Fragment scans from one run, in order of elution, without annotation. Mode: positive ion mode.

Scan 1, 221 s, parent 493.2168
369.253 (72)  407.101 (113)  437.163 (149)  448.193 (99)  463.227 (1000)  464.035 (73)  475.421 (61)

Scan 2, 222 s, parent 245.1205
67.038 (54)  98.986 (114)  109.142 (134)  119.018 (121)  123.049 (281)  147.094 (124)  157.137 (128)  159.112 (68)  163.039 (54)  171.057 (75)  172.972 (120)  177.205 (86)  179.197 (303)  181.010 (145)  185.191 (67)  187.125 (207)  200.080 (78)  203.131 (647)  203.863 (128)  213.215 (95)  217.083 (154)  227.208 (1000)

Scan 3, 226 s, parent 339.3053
105.056 (338)  149.921 (222)  183.151 (1000)  232.230 (199)  242.245 (210)  278.260 (205)  307.122 (696)  330.923 (652)

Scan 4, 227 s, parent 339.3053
122.153 (34)  225.199 (47)  237.150 (83)  259.197 (34)  265.179 (62)  267.246 (86)  276.225 (790)  279.135 (66)  280.200 (60)  284.121 (164)  292.331 (40)  294.154 (328)  295.953 (36)  297.176 (40)  298.213 (72)  298.917 (42)  304.687 (67)  307.184 (213)  311.307 (51)  321.173 (1000)  322.192 (281)  330.675 (44)

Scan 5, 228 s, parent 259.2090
130.076 (58)  131.120 (50)  133.061 (31)  144.136 (63)  145.052 (57)  147.144 (60)  159.189 (110)  161.180 (217)  171.071 (45)  173.161 (137)  175.120 (303)  177.013 (37)  189.240 (36)  203.187 (64)  213.245 (37)  217.156 (59)  231.273 (222)  241.201 (1000)  242.114 (61)

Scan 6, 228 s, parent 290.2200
117.071 (558)  129.071 (84)  131.087 (186)  135.082 (71)  145.103 (164)  147.082 (744)  157.103 (117)  159.118 (257)  171.118 (152)  173.135 (66)  175.114 (75)  181.103 (109)  185.098 (73)  189.129 (83)  199.114 (125)  217.124 (95)  227.182 (117)  237.166 (281)  245.193 (245)  255.177 (389)  272.203 (142)  273.188 (1000)

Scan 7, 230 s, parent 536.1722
149.046 (444)  167.057 (184)  221.086 (77)  223.066 (100)  239.098 (67)  281.054 (436)  299.065 (1000)  326.967 (38)  341.022 (46)  344.980 (201)  359.032 (169)  415.041 (411)  503.112 (35)

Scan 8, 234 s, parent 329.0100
98.985 (581)  116.054 (1000)  118.050 (77)  174.994 (161)  176.991 (74)  299.969 (68)  329.009 (776)

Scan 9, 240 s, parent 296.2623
95.087 (209)  107.087 (61)  109.102 (156)  113.097 (46)  121.103 (208)  123.082 (45)  123.118 (142)  135.118 (147)  137.134 (75)  139.113 (57)  141.129 (238)  147.118 (75)  149.134 (68)  153.129 (131)  195.177 (50)  233.229 (125)  243.213 (109)  251.241 (97)  261.224 (343)  278.250 (48)  279.235 (1000)  296.262 (253)

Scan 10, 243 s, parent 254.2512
95.087 (48)  97.102 (110)  100.077 (52)  109.102 (49)  111.082 (33)  111.118 (49)  114.093 (91)  121.102 (49)  123.118 (49)  125.097 (43)  128.108 (75)  135.118 (87)  137.134 (33)  139.113 (38)  142.124 (53)  149.134 (79)  153.128 (37)  156.140 (44)  163.150 (45)  219.213 (289)  237.224 (277)  254.251 (1000)

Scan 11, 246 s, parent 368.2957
217.133 (46)  221.002 (38)  225.034 (55)  267.036 (83)  279.209 (61)  281.170 (64)  287.230 (53)  296.907 (51)  305.134 (166)  306.973 (43)  309.219 (90)  310.149 (71)  314.848 (51)  323.163 (146)  324.110 (119)  327.070 (305)  333.344 (42)  340.201 (43)  341.230 (70)  342.117 (37)  350.173 (1000)  351.133 (433)

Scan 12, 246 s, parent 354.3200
103.077 (956)  121.900 (67)  128.955 (103)  136.016 (56)  139.987 (55)  168.841 (58)  251.852 (73)  267.001 (102)  285.013 (1000)  330.925 (122)  331.918 (152)

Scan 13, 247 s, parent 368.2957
156.107 (84)  216.827 (191)  249.986 (170)  269.108 (117)  283.942 (117)  286.919 (176)  289.072 (148)  296.037 (139)  310.026 (239)  312.121 (203)  313.067 (140)  323.272 (102)  324.307 (234)  325.107 (135)  327.248 (813)  333.399 (301)  336.205 (124)  339.965 (162)  341.054 (167)  350.157 (1000)  351.076 (798)  352.098 (128)

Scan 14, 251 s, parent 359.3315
172.134 (46)  278.230 (87)  296.157 (347)  296.845 (42)  313.281 (56)  314.222 (1000)  315.145 (42)  341.180 (196)  342.146 (161)

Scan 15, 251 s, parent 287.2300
98.985 (45)  116.054 (179)  125.001 (75)  160.978 (74)  162.976 (46)  177.070 (1000)  222.971 (61)  224.968 (113)

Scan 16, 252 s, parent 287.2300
129.109 (50)  145.180 (35)  158.088 (38)  161.202 (69)  170.179 (42)  173.181 (63)  177.149 (1000)  178.082 (43)  186.999 (76)  213.271 (48)  215.201 (75)  224.925 (372)  227.172 (116)  234.189 (39)  243.161 (79)  245.146 (96)  256.167 (67)  259.252 (57)  265.816 (52)  269.203 (426)  270.210 (176)  278.845 (65)

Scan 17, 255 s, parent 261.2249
121.017 (63)  135.066 (66)  145.068 (99)  149.101 (130)  151.100 (32)  159.183 (48)  161.104 (111)  163.116 (142)  173.076 (51)  177.112 (81)  187.170 (67)  233.175 (57)  243.172 (1000)

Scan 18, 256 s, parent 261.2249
121.121 (74)  133.151 (36)  135.153 (95)  145.093 (38)  147.174 (42)  153.173 (43)  159.024 (60)  161.114 (39)  163.176 (141)  173.174 (123)  187.218 (169)  215.154 (48)  229.147 (38)  233.169 (66)  243.153 (1000)  244.048 (90)

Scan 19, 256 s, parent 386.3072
105.885 (419)  138.018 (395)  141.906 (365)  164.923 (727)  212.882 (409)  228.067 (672)  239.063 (410)  293.884 (365)  343.346 (412)  360.938 (427)  369.165 (1000)

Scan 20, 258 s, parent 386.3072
225.197 (102)  270.168 (44)  276.295 (560)  288.272 (45)  292.260 (134)  293.207 (36)  294.256 (34)  301.038 (35)  305.256 (35)  323.172 (1000)  323.846 (37)  331.243 (98)  341.227 (668)  342.078 (63)  363.700 (44)  368.029 (157)  369.230 (258)  378.253 (46)

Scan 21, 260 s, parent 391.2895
113.109 (321)  148.956 (819)  167.045 (210)  261.174 (113)  279.081 (1000)  314.138 (34)  327.237 (30)  328.141 (33)  331.196 (35)  336.196 (38)  345.206 (75)  346.259 (118)  347.100 (49)  355.239 (35)  359.178 (127)  373.244 (267)  374.195 (101)  383.197 (34)

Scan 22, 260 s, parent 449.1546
147.118 (30)  260.995 (154)  337.027 (535)  393.089 (1000)  449.151 (217)

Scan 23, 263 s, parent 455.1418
209.157 (87)  221.242 (91)  241.295 (81)  251.254 (64)  258.265 (97)  298.250 (118)  325.260 (72)  337.077 (125)  346.127 (66)  371.215 (82)  375.346 (543)  377.340 (190)  391.205 (88)  392.072 (140)  409.456 (465)  411.163 (410)  423.800 (117)  429.011 (191)  437.146 (1000)  438.342 (707)  447.196 (264)  449.713 (203)

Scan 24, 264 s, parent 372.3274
116.127 (183)  146.826 (120)  148.043 (65)  165.173 (173)  181.146 (155)  208.135 (117)  237.031 (86)  242.291 (83)  254.137 (85)  259.204 (161)  260.275 (201)  289.267 (57)  307.229 (124)  309.238 (156)  327.211 (622)  336.302 (65)  337.246 (58)  340.223 (74)  344.773 (71)  354.203 (1000)  355.186 (549)  356.094 (705)

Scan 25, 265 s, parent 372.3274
100.117 (59)  165.130 (332)  181.215 (112)  208.243 (253)  237.242 (72)  241.288 (45)  254.281 (80)  260.280 (121)  263.063 (46)  297.331 (43)  308.357 (41)  309.303 (231)  312.200 (42)  315.240 (76)  326.651 (52)  327.286 (433)  337.215 (46)  354.217 (1000)  355.315 (371)  356.142 (585)  357.194 (43)  363.738 (63)

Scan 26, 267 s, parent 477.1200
251.231 (161)  258.012 (142)  307.083 (283)  329.346 (144)  350.158 (167)  353.225 (144)  377.326 (141)  385.075 (276)  387.042 (163)  400.385 (175)  405.959 (224)  413.089 (201)  414.325 (500)  419.354 (149)  420.369 (153)  423.213 (209)  441.326 (188)  445.265 (375)  447.205 (211)  458.692 (161)  459.475 (780)  460.308 (1000)

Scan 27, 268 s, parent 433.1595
91.055 (5)  133.103 (7)  147.118 (90)  151.017 (8)  159.082 (7)  161.134 (9)  163.017 (11)  181.028 (5)  189.166 (19)  215.145 (20)  223.054 (29)  226.989 (9)  245.000 (164)  279.118 (28)  321.032 (63)  377.096 (116)  433.159 (1000)

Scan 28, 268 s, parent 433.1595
215.150 (102)  223.054 (104)  244.959 (125)  279.113 (320)  321.046 (382)  335.154 (61)  377.100 (1000)  377.841 (36)

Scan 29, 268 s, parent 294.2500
276.235 (46)  277.219 (1000)

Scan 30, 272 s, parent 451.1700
199.079 (129)  244.994 (1000)  387.265 (37)  394.176 (48)  395.140 (853)  433.220 (59)

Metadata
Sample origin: Mus musculus
Mass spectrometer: LTQ Orbitrap Velos
Study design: Lipidomics of mouse dendritic cells infected with wild-type West Nile virus (NY strain), compared with mock-inoculated and untreated cells. Cells were sampled over a time course from 0 to 24 hours with two biological replicates per condition.
Preparation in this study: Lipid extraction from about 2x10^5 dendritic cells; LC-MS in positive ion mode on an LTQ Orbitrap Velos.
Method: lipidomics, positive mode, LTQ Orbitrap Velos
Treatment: untreated
Material: dendritic cells
Time: 0 h
Title: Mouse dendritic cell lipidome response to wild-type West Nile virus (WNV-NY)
